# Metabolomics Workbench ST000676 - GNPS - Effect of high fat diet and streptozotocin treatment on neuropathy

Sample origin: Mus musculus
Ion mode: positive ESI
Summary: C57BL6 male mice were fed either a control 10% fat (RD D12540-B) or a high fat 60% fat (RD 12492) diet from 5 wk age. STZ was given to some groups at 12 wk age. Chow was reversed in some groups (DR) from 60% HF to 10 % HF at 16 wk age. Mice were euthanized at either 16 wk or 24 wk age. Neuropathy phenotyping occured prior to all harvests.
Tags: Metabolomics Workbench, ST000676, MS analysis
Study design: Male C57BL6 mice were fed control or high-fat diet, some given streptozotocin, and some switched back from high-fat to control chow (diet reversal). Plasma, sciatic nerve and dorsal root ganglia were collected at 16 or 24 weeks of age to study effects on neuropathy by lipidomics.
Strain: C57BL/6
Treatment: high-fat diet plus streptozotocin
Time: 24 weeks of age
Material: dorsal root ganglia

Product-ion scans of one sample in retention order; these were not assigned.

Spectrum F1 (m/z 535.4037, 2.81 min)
mz,intensity
71.0883,2
89.0620,2
133.0847,3
177.1105,5
243.1400,5
256.2973,24
257.3040,25
353.2165,3
394.3414,5
406.2471,3
414.7507,2
517.3222,2
517.3329,2
518.3779,2
518.4073,2
526.8861,23
533.6917,4
535.4006,100

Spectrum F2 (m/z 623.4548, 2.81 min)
mz,intensity
89.0583,4
177.1033,3
301.1362,6
443.2106,5
444.2327,4
469.2262,6
503.2658,4
504.2651,3
504.2812,19
525.3821,22
538.3844,4
561.2191,4
563.3176,4
564.2610,2
564.2961,10
614.9137,6
614.9452,2
623.4501,100

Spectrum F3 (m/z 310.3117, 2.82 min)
mz,intensity
101.0606,5
102.0873,3
149.0199,6
149.0315,3
205.0805,2
225.1635,4
225.2006,6
226.0752,4
237.1215,11
242.2852,5
268.1262,16
274.2508,9
275.1666,3
292.2643,5
293.1707,16
293.1920,7
293.2097,7
310.3108,100

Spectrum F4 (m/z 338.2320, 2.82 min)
mz,intensity
59.0625,100
60.0686,27
60.0822,19
84.0768,3
123.1167,9
149.0186,3
152.1492,4
246.1769,3
255.1384,17
279.1064,6
311.3114,4
320.2958,27
320.3299,6
321.1928,19
321.2539,4

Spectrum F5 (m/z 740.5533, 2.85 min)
mz,intensity
59.0604,1
133.0832,1
256.2979,2
309.2752,24
309.2971,3
625.5197,3
680.2874,3
723.5004,8
723.5408,1
723.5573,3
723.5733,1
740.5583,100

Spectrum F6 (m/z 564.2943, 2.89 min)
mz,intensity
161.9599,4
256.2990,3
443.2238,47
461.2293,4
504.2768,100
564.2986,50

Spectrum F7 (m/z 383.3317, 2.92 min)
mz,intensity
59.0659,2
81.0698,1
88.1142,1
102.1274,1
157.1018,3
159.1174,2
163.1506,2
301.1423,49
383.3302,100

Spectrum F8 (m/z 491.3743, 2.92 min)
mz,intensity
89.0618,5
133.0859,7
177.1114,7
221.1387,2
243.1541,3
256.2972,3
265.1570,3
309.1936,2
353.2187,3
362.1869,3
362.2140,4
362.2245,3
430.2827,4
448.2777,10
474.3021,3
474.3449,4
482.8604,60
491.3717,100

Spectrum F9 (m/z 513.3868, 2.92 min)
mz,intensity
89.0581,4
89.0678,2
133.0864,5
177.1126,3
221.1435,3
240.2305,8
257.2989,5
353.2202,3
384.2364,7
392.7540,2
395.2784,2
415.2492,4
452.2475,5
453.2007,6
495.3904,3
504.8732,42
505.3838,4
513.3889,100

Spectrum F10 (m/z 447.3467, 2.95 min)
mz,intensity
59.0627,8
88.1135,16
89.0648,8
133.0846,16
141.1616,3
256.2966,51
265.1582,4
309.1976,2
318.1819,2
353.2377,2
430.3132,11
430.3551,5
438.8357,90
447.3527,100

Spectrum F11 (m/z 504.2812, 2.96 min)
mz,intensity
88.1125,5
119.0265,5
140.1446,5
161.9647,4
174.1262,3
256.2998,28
364.8470,18
365.3597,10
391.3248,5
443.2117,11
443.2315,30
469.3487,11
504.2827,100

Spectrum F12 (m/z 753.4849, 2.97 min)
mz,intensity
121.0653,3
147.0824,4
169.0295,1
247.2110,3
256.2899,1
256.3034,4
257.3044,4
291.2360,5
363.2866,2
453.2115,2
495.2210,2
609.2814,2
693.2103,2
693.2544,5
736.4675,3
744.9715,66
745.4769,2
753.4831,100

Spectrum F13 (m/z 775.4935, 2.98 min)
mz,intensity
256.3020,4
335.2483,2
715.2073,3
741.4130,3
766.9849,60
775.4951,100

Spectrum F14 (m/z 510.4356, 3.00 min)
mz,intensity
88.1131,6
104.1065,7
167.9769,5
177.1075,3
184.0741,28
256.2978,12
283.1740,6
327.2893,4
356.3808,4
409.2633,3
449.2346,39
467.2783,4
492.3393,4
492.3607,9
493.3677,3
493.4101,37
493.4472,3
510.4353,100

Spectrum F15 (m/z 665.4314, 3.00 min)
mz,intensity
71.0880,2
85.1032,2
121.0717,2
124.9993,2
184.0809,2
209.1139,2
256.2992,4
257.0725,2
257.2987,3
335.2480,5
387.3303,2
564.2986,2
577.2573,2
597.2490,2
629.2386,2
656.9149,79
665.4304,100

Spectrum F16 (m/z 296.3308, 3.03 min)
mz,intensity
121.0283,3
149.0225,100
205.0847,14
279.1583,15
296.3305,41

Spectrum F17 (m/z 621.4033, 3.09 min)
mz,intensity
85.1034,3
121.0667,3
133.0842,3
165.0928,4
209.1148,4
247.2043,2
256.2994,6
257.3033,7
291.2305,2
342.3723,3
343.3833,2
366.3347,3
526.2188,4
549.8213,12
561.2333,7
565.3134,3
612.8929,91
621.4058,100

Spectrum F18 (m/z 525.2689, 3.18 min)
mz,intensity
184.0726,4
213.0015,3
256.2972,3
367.2867,5
391.2151,15
405.2259,21
465.2509,100
507.3594,3
507.4210,2

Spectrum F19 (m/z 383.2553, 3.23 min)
mz,intensity
81.0707,2
247.2478,2
301.1423,33
309.2047,4
323.2297,75
341.2519,3
365.3210,4
366.3504,5
383.2587,100

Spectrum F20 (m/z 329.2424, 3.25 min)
mz,intensity
59.0621,2
62.0639,1
98.9844,6
135.0802,4
163.1098,1
174.9924,4
176.9881,2
217.1483,2
251.0020,2
268.2585,1
294.2155,1
311.1876,1
311.3126,6
311.3457,2
311.3627,2
312.3018,5
312.3214,3
329.2433,100

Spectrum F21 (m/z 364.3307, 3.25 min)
mz,intensity
57.0706,3
71.0892,3
109.0985,2
139.1365,3
149.0213,14
150.0279,8
253.2519,3
254.2562,9
255.2613,12
256.1461,3
272.2628,3
323.2234,54
327.2885,5
328.2812,3
328.2992,3
329.2961,100
341.2340,4
347.3036,69

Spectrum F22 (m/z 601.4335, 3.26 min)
mz,intensity
59.0633,7
217.0547,1
256.2958,2
261.0357,1
323.3387,1
336.2841,2
336.2931,1
413.3181,13
416.2466,1
454.3544,3
481.2150,12
525.3735,8
541.1342,4
541.2158,2
541.2371,4
541.3459,1
543.3708,4
601.4377,100

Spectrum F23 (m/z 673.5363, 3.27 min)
mz,intensity
282.3196,5
283.3185,3
329.2433,100
367.2842,20
389.2670,8
613.5123,4
638.4316,3
673.5313,93

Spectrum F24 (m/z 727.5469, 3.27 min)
mz,intensity
301.1424,4
309.2086,14
342.3717,6
383.2466,5
443.2679,20
607.4968,3
667.5179,100
727.5435,29

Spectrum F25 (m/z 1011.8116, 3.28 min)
mz,intensity
309.2162,2
401.2444,2
635.4821,2
653.4828,5
667.5198,100
727.5275,9
763.0872,5
951.7255,5

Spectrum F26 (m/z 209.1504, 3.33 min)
mz,intensity
55.0577,4
65.0360,4
65.0445,6
81.0737,10
119.0893,6
121.0322,12
125.0705,12
149.0224,100
167.1223,28

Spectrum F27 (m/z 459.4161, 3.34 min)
mz,intensity
59.0656,5
74.0975,12
88.1119,5
88.1235,3
239.1414,7
291.0991,6
294.9006,8
301.1438,45
347.1452,4
360.3061,4
386.2259,7
399.2480,100
399.2891,6
399.3198,9
401.1564,9
415.2015,7
424.3905,21
442.3276,17

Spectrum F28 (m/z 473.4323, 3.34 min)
mz,intensity
59.0619,12
88.0711,1
88.1125,72
301.1443,8
353.2267,19
413.2644,62
415.2700,4
417.2518,5
438.3381,6
455.4011,7
473.4311,100

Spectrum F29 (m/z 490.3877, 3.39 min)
mz,intensity
58.0713,3
83.0850,4
88.1223,3
100.1112,48
217.1022,3
313.2748,33
313.2950,16
455.3435,100
473.3134,16
473.3716,7

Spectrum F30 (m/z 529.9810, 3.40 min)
mz,intensity
140.1442,7
256.2609,25
256.2843,1
417.2899,6
473.9196,24
529.9819,100

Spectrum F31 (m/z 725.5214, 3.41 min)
mz,intensity
89.0622,1
133.0828,3
177.1153,2
219.1232,1
271.3208,1
335.1216,15
341.3394,1
382.2502,1
385.3624,2
413.2703,10
447.3825,1
473.9201,3
474.4211,2
529.9756,4
530.4969,5
663.2116,1
716.9984,15
725.5207,100

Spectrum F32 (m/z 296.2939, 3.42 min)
mz,intensity
121.0285,3
149.0232,100
205.0852,19
279.1594,21
296.2947,13

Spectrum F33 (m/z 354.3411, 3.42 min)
mz,intensity
81.0743,4
97.1015,4
137.1308,3
155.1456,4
183.1712,3
284.2885,11
284.3043,4
284.3180,3
294.1994,3
294.3147,8
296.3009,3
319.3041,3
336.3226,11
336.3628,84
337.2498,3
337.3089,9
337.3272,10
354.3376,100

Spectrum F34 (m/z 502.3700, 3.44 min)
mz,intensity
209.1265,5
229.1536,4
277.2123,4
313.2672,6
322.2481,17
359.2119,6
382.2611,100
383.2634,5
383.3145,7
442.2754,9
442.3184,9
443.2585,5
467.3606,9
467.3755,11
467.3846,5
485.3049,7
485.3437,4
485.3864,11

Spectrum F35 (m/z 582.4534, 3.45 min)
mz,intensity
270.3147,100
301.1457,3
302.1397,6
303.1367,5
304.1561,2
397.3717,12
477.3382,2
522.2073,3
538.1708,3
565.3027,6
582.4456,23

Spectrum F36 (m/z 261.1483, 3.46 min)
mz,intensity
98.9762,100
99.9787,30
139.9982,18
140.9993,41
158.9961,38
159.0194,86
160.0043,10

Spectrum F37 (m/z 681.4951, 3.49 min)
mz,intensity
89.0621,2
133.0811,2
177.1127,3
221.1544,1
265.1638,2
341.3389,1
397.2941,1
495.2671,4
520.9055,2
552.3273,3
608.3920,10
637.2558,1
664.4578,22
664.4900,5
672.9731,7
673.0058,2
673.0158,1
681.4956,100

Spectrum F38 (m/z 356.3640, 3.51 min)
mz,intensity
59.0627,23
83.0866,1
88.1146,1
268.2675,4
282.3143,1
296.2914,1
298.2937,1
298.3141,2
303.3007,1
314.2024,1
321.1962,1
321.3088,1
338.2954,1
338.3435,10
338.3771,19
339.2450,2
339.3275,24
356.3670,100

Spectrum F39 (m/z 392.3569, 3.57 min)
mz,intensity
57.0720,2
71.0865,3
149.0227,100
150.0257,50
167.0324,13
168.0359,7
262.1526,3
279.1589,4
280.1621,8

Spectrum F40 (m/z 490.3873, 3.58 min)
mz,intensity
100.1120,11
180.9783,3
263.0505,6
305.0915,10
332.2916,13
361.1558,18
417.2205,47
455.3488,5
473.2834,100
473.3643,2
490.3943,61

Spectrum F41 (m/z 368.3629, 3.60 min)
mz,intensity
59.0622,93
88.1115,17
89.1165,9
90.1171,2
298.3153,4
310.3099,12
323.3083,8
350.3497,14
350.3947,2
351.3280,5
368.3602,100

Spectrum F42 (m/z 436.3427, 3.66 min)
mz,intensity
71.0867,2
88.1130,3
89.0608,3
133.0823,5
149.0214,26
167.0336,5
177.1115,5
195.1250,11
279.1578,6
357.3410,2
376.2537,5
377.1266,5
383.3323,3
391.2821,31
418.3683,4
419.3273,4
419.3730,100
436.3474,57

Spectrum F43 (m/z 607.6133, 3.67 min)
mz,intensity
298.3119,100
310.3093,2
310.3481,3
571.3595,3
607.6136,20

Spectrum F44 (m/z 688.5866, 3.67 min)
mz,intensity
149.0210,6
279.1590,2
298.3138,7
298.3475,100
391.2862,17
431.2288,2
551.2774,5
671.3265,4
671.3518,3

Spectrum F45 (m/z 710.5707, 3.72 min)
mz,intensity
413.2671,100
413.3045,3
432.3311,3
675.4700,2
710.5714,20

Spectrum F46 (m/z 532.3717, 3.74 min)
mz,intensity
59.0633,7
74.0978,4
532.3653,100

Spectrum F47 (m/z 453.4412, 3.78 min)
mz,intensity
59.0644,19
88.1117,2
102.1290,5
327.0791,2
366.3315,1
366.3531,3
413.2586,5
413.2710,1
418.3860,4
435.3854,5
436.3475,1
453.4427,100

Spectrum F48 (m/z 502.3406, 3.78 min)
mz,intensity
88.1164,7
121.0662,4
229.1394,10
247.2076,6
313.2709,20
313.2929,6
345.1544,20
359.2001,7
401.2248,67
457.2860,100
467.2975,8
467.3638,19
467.3879,22
467.4035,4
485.3303,8
485.3483,10
485.3778,6
502.3471,100

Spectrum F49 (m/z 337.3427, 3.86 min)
mz,intensity
59.0628,100
69.0710,2
81.0723,3
84.0915,2
97.1016,2
98.1040,2
135.1186,2
267.2446,3
279.0919,4
302.2945,11
320.3045,27

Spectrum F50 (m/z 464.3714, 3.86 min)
mz,intensity
74.0977,36
88.1105,1
310.3104,1
341.0218,1
343.0101,1
391.2705,2
423.3291,3
429.0840,1
431.1096,4
446.3031,1
446.3821,2
447.1069,2
447.1328,3
447.3661,1
447.3898,2
455.8182,1
455.8417,2
464.3764,100

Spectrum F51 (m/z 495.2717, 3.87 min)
mz,intensity
155.0077,3
300.2772,3
301.1461,2
322.3463,7
323.3518,22
341.3583,12
374.9508,2
413.2678,100
421.3188,3
477.3504,14
478.3384,7
495.2680,17

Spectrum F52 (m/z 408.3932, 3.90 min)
mz,intensity
71.0857,2
113.1318,2
149.0230,100
167.0340,15
261.1493,3
279.1576,9
320.2941,4
391.2849,59
391.3689,2
408.3985,24

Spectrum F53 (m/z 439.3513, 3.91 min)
mz,intensity
88.1133,3
89.0638,5
97.1003,3
133.0856,12
135.0786,5
174.0353,2
177.1066,7
265.1697,2
296.1856,8
300.2832,3
317.2485,2
398.2942,8
415.2566,6
422.3043,2
422.3261,11
422.3618,4
430.8373,53
439.3534,100

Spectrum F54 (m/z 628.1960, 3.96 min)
mz,intensity
207.0309,6
223.0670,24
238.1560,9
266.9939,22
281.0514,24
284.3298,12
284.3450,7
297.0898,9
301.1342,8
341.0276,26
355.0691,100
371.1024,98
429.0860,9
445.1216,58
453.3583,14
593.1616,20
610.5570,9
628.2012,96

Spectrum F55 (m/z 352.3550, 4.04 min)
mz,intensity
57.0743,1
67.0579,1
74.0976,23
124.1165,1
141.8859,1
142.1172,1
250.2628,1
270.2822,2
270.3216,1
279.0905,3
293.1469,1
294.3093,1
294.3257,1
310.1059,1
317.1768,7
334.2932,1
334.3086,1
352.3561,100

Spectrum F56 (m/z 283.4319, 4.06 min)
mz,intensity
57.0688,5
59.0658,10
83.0868,8
96.9543,17
102.9666,9
114.9624,100
127.0890,10
133.1088,5
151.0208,11
152.0338,22
171.0198,6
182.1273,18
208.0899,6
223.0994,13
227.0890,27
241.1730,14
247.1387,28

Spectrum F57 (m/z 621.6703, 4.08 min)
mz,intensity
284.3311,100
338.3432,41
621.6672,19

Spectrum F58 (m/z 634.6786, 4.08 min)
mz,intensity
89.0671,7
121.0690,3
133.0885,3
279.1540,8
284.3338,100
285.3329,57
286.3408,10
291.2346,24
350.3398,4
351.3524,19
354.4112,29
355.4062,31
356.4202,39
491.2675,4
529.3779,2
599.4780,7
617.4072,19
617.4487,7

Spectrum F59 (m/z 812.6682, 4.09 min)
mz,intensity
284.3306,56
529.3540,2
627.5287,2
812.6654,100

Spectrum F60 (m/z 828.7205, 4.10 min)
mz,intensity
184.0721,3
284.3312,57
285.3268,2
338.3201,4
415.3386,41
437.4397,4
438.4345,13
527.3753,6
527.3979,17
545.3878,9
545.4104,8
666.4265,2
741.4675,3
766.8649,2
768.4839,2
768.5270,2
810.7037,2
828.7188,100

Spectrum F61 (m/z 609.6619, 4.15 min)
mz,intensity
284.3311,100
285.3355,16
286.3376,4
312.3246,7
326.3403,22
489.2492,3
592.4605,3
609.6640,33

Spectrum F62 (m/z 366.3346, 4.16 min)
mz,intensity
88.1133,100
110.0596,4
279.0927,4
348.3274,15
366.3371,39

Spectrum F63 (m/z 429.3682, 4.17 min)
mz,intensity
59.0634,31
118.1350,2
132.1397,3
284.3272,7
285.3263,3
369.4025,3
383.3303,2
383.3479,2
388.3189,2
429.3707,100

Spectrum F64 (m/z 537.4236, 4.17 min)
mz,intensity
59.0629,22
147.0723,4
254.1689,12
282.0521,4
284.3307,34
537.4244,100

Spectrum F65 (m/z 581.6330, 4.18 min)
mz,intensity
104.1073,9
184.0723,43
185.0760,8
284.3307,100
398.3634,2
504.3514,2
563.4256,27
579.5892,3
581.6366,8

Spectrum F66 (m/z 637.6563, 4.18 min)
mz,intensity
284.3308,100
285.3353,10
354.3329,4
354.3674,6
550.4428,4
637.6623,27

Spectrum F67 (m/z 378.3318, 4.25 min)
mz,intensity
59.0614,2
100.1130,14
254.2841,1
256.9685,3
257.9699,3
261.0376,2
284.3320,12
284.9741,2
295.1704,2
297.0052,1
318.0202,1
318.3341,3
343.1809,2
343.2304,3
343.3029,5
350.3387,1
360.3367,3
378.3364,100

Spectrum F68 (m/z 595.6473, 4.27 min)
mz,intensity
284.3311,100
285.3356,4
317.1175,4
410.2565,4
595.6539,17

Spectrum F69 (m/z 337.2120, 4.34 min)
mz,intensity
59.0625,100
201.0504,2
214.9598,4
279.0950,7
337.2097,58

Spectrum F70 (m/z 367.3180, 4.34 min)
mz,intensity
88.1135,22
89.1157,9
110.0599,1
271.0186,1
279.0833,1
296.2888,1
296.3495,1
297.3463,1
301.1458,1
322.3161,2
325.3351,1
338.3446,1
349.3194,2
349.3326,4
367.3212,100

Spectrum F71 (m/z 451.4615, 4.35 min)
mz,intensity
58.0684,3
59.0616,16
60.0663,6
60.0818,3
95.0911,1
102.1292,3
140.1443,8
173.0756,5
284.3243,3
350.3399,6
391.3272,1
392.2953,1
410.2938,1
433.3141,3
451.4602,100

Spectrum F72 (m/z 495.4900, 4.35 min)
mz,intensity
208.1652,1
268.2975,2
270.3103,2
301.1388,2
308.3338,1
413.2652,40
434.4784,5
437.2867,1
437.4157,2
459.4357,1
460.4452,3
477.2237,1
477.4785,21
478.4470,4
478.4644,9
495.4874,100

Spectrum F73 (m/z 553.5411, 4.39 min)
mz,intensity
89.0605,3
133.0863,5
177.1080,2
283.1782,7
495.4885,35
535.4678,2
536.4620,100
551.7214,3

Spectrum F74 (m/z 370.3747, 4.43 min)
mz,intensity
59.0627,24
71.0900,2
88.1131,2
135.1180,2
201.9617,3
254.2837,3
258.2069,5
282.3125,7
286.2320,2
310.3068,3
310.3492,5
312.3264,38
328.3172,8
334.3528,4
335.2074,3
335.3285,5
352.3563,100
353.3417,19
